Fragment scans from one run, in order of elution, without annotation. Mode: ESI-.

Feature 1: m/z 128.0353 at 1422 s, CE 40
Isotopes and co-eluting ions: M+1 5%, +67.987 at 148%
strong (>30%): 60.4870 73.7255 88.5111 122.6164

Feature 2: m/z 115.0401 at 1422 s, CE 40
strong (>30%): 97.9315
medium (5-30%): 75.9296

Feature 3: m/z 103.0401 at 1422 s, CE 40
strong (>30%): 53.4221 53.5899 54.4790 59.6082 62.3833 69.3820 69.9637 71.7800 90.7159

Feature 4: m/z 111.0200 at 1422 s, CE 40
strong (>30%): 65.9985 111.0200
medium (5-30%): 82.9154

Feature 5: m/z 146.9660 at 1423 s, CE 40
strong (>30%): 61.9883
medium (5-30%): 69.6391 97.3405 101.4737

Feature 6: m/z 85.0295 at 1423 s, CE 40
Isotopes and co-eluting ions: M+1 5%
strong (>30%): 85.0294
medium (5-30%): 66.9535

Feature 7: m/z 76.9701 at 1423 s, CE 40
strong (>30%): 76.9701
weak (<5%): 55.9515 59.9671 59.9851

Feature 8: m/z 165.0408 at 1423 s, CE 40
strong (>30%): 121.0294 149.0096
medium (5-30%): 74.9908 93.0021 136.0534 147.8929 150.0331 165.0407

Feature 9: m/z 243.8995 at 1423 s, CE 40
strong (>30%): 61.9883 243.8996
medium (5-30%): 77.0217 82.9025 93.0345 138.0199 191.9541 197.9069

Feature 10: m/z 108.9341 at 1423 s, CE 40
strong (>30%): 90.9235
medium (5-30%): 53.1356 61.4993 90.2216

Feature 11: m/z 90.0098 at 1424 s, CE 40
strong (>30%): 90.0098
weak (<5%): 87.5390

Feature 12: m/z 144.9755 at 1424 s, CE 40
strong (>30%): 51.6291 62.6473 62.9403 71.7742 80.8235 102.8136 125.1702 132.1035

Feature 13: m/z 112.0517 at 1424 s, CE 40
strong (>30%): 112.0516
medium (5-30%): 59.4022

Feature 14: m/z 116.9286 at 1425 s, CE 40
strong (>30%): 100.9260
weak (<5%): 51.1330 73.1878 112.4494 115.2353

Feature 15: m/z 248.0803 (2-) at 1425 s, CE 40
strong (>30%): 184.0020 248.0804
medium (5-30%): 61.9883 116.2570 176.9935 184.5055 191.0103
weak (<5%): 55.0138 56.9955 56.9992 65.8972 79.9575 95.4496 151.8426 185.7132 410.2440

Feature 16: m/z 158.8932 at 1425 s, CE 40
strong (>30%): 158.8931
medium (5-30%): 113.0971 115.0767 141.8906
weak (<5%): 82.9476 92.9954 97.0663

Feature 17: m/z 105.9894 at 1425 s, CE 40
strong (>30%): 59.9964 78.9592
medium (5-30%): 73.2262 90.9947

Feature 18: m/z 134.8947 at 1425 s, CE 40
strong (>30%): 134.8948
medium (5-30%): 90.9236 99.9259 107.0507

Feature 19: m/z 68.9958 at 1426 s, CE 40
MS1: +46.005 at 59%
strong (>30%): 68.9958
medium (5-30%): 64.8703

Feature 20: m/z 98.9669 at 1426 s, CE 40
strong (>30%): 52.9930 63.9953 65.9137 68.8785 70.9882 77.9975 78.8769 89.1152 90.1095 91.9461 93.8763

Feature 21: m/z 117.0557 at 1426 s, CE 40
strong (>30%): 99.9259

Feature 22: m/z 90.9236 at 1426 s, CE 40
strong (>30%): 74.9908
medium (5-30%): 59.9672 90.9236
weak (<5%): 75.9622

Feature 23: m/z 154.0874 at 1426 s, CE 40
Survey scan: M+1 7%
strong (>30%): 85.0045 127.0262 154.0873
medium (5-30%): 61.9884 66.0097 88.0006 102.0307 110.0611 127.0772
weak (<5%): 52.0191 87.9009

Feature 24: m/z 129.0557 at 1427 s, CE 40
strong (>30%): 66.5090 93.1552 109.6998

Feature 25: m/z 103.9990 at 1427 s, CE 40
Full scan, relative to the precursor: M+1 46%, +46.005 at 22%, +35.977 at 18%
strong (>30%): 59.8914 94.0183

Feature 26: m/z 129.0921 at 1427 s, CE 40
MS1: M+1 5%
strong (>30%): 129.0921
medium (5-30%): 56.9024

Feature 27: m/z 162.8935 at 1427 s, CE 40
strong (>30%): 162.8936
medium (5-30%): 56.9956 116.9209 133.0660 145.8906
weak (<5%): 61.9882 89.0429 101.0247 115.9208 122.9675 144.9375 147.0813

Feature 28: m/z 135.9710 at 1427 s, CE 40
strong (>30%): 135.9709
medium (5-30%): 85.9503 109.9418

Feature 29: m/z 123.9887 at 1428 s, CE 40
strong (>30%): 52.1472 88.8035 89.7023 96.2700

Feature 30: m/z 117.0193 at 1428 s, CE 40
strong (>30%): 99.9259

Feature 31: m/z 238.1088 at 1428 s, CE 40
strong (>30%): 59.0532 116.9287 159.8942 160.8937 194.1197 194.1395 194.9071 219.8625

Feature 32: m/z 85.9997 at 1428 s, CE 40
strong (>30%): 85.9996
weak (<5%): 51.1299 54.6529 73.4719 74.7201

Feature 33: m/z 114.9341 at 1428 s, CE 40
strong (>30%): 114.9341
medium (5-30%): 97.9313
weak (<5%): 56.0462 71.0141

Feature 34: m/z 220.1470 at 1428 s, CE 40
strong (>30%): 220.1477
medium (5-30%): 148.0529 205.1236
weak (<5%): 55.0364 55.0390 55.0445 55.0470 108.1313

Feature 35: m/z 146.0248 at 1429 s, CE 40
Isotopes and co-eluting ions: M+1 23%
strong (>30%): 146.0245
medium (5-30%): 72.1210

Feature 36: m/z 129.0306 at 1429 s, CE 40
strong (>30%): 60.4038 89.2516 97.9675

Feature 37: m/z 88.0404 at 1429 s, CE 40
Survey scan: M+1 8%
strong (>30%): 60.6784 61.5653 79.7243 88.0402

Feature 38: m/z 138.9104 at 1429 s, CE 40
strong (>30%): 115.9208 138.9103
medium (5-30%): 109.0250 113.9796

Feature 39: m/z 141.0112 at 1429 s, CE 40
strong (>30%): 79.4224 83.0484 141.0113
medium (5-30%): 56.6500 62.7196

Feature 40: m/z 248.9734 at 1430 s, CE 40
strong (>30%): 93.0347 137.0247 248.9735
medium (5-30%): 52.9356 82.1035 179.9162 183.1691 184.0014 184.9994 198.9728 240.8716

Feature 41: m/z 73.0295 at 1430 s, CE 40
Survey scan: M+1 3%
strong (>30%): 73.0294
weak (<5%): 56.2320

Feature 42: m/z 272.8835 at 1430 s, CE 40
strong (>30%): 116.9286
medium (5-30%): 61.9882 272.8831
weak (<5%): 236.8606 254.8745

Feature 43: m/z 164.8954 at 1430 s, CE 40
strong (>30%): 121.0295 149.0095 164.8957
medium (5-30%): 74.9908 147.8932
weak (<5%): 136.0535 150.0322

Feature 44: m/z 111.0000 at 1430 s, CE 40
strong (>30%): 65.9983 111.0000
medium (5-30%): 67.0676

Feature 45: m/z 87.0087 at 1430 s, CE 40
strong (>30%): 58.0105 74.9841 78.9588

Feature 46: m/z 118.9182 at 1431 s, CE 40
strong (>30%): 118.9183
medium (5-30%): 102.9233
weak (<5%): 78.0639 101.9240

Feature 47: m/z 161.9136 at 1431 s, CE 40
strong (>30%): 115.9207
medium (5-30%): 161.9136
weak (<5%): 99.9258

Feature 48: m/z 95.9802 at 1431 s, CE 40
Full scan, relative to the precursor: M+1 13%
strong (>30%): 77.9696 95.9802
weak (<5%): 57.7636 62.5082

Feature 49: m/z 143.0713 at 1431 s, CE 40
strong (>30%): 62.9257 102.6909 108.5834

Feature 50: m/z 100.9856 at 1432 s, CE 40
strong (>30%): 56.9955 85.4275

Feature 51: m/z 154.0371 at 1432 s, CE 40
strong (>30%): 85.0043 127.0262
medium (5-30%): 61.9882 66.0097 88.0003 154.0364
weak (<5%): 66.0349 92.8868 110.0609

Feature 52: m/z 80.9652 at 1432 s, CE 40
strong (>30%): 80.9651
medium (5-30%): 78.9590

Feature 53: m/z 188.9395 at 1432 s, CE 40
strong (>30%): 56.9956 188.9393
medium (5-30%): 57.0381 59.9851

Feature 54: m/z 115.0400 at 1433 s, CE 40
strong (>30%): 97.9313
medium (5-30%): 65.5618 100.7219

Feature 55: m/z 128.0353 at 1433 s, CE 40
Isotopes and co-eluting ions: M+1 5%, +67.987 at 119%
strong (>30%): 52.4446 65.1540 66.7402 69.9465 78.4793 95.1754 113.9132 114.4498 120.7488 128.0357

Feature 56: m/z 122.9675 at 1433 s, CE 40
strong (>30%): 67.0201 78.9592 79.2230 102.4379
medium (5-30%): 65.9766

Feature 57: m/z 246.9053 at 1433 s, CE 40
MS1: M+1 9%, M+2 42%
strong (>30%): 246.9055
medium (5-30%): 118.0608 121.1186 202.1832 225.1732 243.2479

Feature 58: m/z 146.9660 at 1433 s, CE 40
strong (>30%): 61.9883
medium (5-30%): 50.7871 71.3842 81.1233 92.2970

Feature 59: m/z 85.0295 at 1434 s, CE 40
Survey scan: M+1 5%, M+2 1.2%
strong (>30%): 85.0294
medium (5-30%): 62.0041 65.0018

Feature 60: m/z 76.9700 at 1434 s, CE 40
strong (>30%): 76.9701
weak (<5%): 52.0214 59.9670 59.9851 61.9638

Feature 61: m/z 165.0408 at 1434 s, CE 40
strong (>30%): 121.0295 149.0095
medium (5-30%): 74.9905 136.0536 147.8929 165.0410
weak (<5%): 59.9184 91.0222 93.0334

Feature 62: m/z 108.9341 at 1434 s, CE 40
strong (>30%): 90.9238
medium (5-30%): 51.9891 72.0158 73.0803

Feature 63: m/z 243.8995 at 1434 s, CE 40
strong (>30%): 61.9882 243.8992
medium (5-30%): 93.0347 105.0272 138.0203 196.8410 197.9069 212.8140

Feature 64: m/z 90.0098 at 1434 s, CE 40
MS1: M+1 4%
strong (>30%): 90.0098
weak (<5%): 60.0461 69.3283 71.7085 74.1651

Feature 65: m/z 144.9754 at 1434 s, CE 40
strong (>30%): 53.8341 62.5858 83.0153 128.4809

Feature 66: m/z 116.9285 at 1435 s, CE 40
strong (>30%): 100.9259
weak (<5%): 55.5453 55.6949 62.2439 77.2495 91.4590 109.7575 113.9614

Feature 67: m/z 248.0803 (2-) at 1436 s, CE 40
strong (>30%): 184.0018 248.0803
medium (5-30%): 61.9882 79.9572
weak (<5%): 57.3841 60.0150 62.0013 69.2236 75.5960 123.3857 141.3903 184.5042 185.1070 191.0112 358.0562 370.2242

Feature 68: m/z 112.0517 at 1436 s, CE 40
strong (>30%): 112.0516
medium (5-30%): 51.3935 54.6453 68.6684 73.2776

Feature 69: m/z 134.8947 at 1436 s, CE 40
strong (>30%): 134.8947
weak (<5%): 58.0423 64.0297

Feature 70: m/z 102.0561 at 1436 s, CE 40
strong (>30%): 50.0355 61.9883 73.0294 102.0562

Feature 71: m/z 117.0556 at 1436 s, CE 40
strong (>30%): 99.9258

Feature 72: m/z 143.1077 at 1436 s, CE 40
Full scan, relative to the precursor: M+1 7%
strong (>30%): 60.0935 65.4959 72.8271 88.8185 113.5416

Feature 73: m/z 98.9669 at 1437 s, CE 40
strong (>30%): 69.7360

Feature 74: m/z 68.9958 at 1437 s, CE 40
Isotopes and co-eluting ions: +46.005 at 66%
strong (>30%): 68.9958
medium (5-30%): 53.6019 58.1697

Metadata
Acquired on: Thermo Q Exactive HF-X Orbitrap
Preparation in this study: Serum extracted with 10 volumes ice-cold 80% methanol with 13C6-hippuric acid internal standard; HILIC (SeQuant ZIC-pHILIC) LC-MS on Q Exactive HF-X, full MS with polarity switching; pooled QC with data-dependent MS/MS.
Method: negative ion data-dependent MS/MS
Run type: pooled QC
Sample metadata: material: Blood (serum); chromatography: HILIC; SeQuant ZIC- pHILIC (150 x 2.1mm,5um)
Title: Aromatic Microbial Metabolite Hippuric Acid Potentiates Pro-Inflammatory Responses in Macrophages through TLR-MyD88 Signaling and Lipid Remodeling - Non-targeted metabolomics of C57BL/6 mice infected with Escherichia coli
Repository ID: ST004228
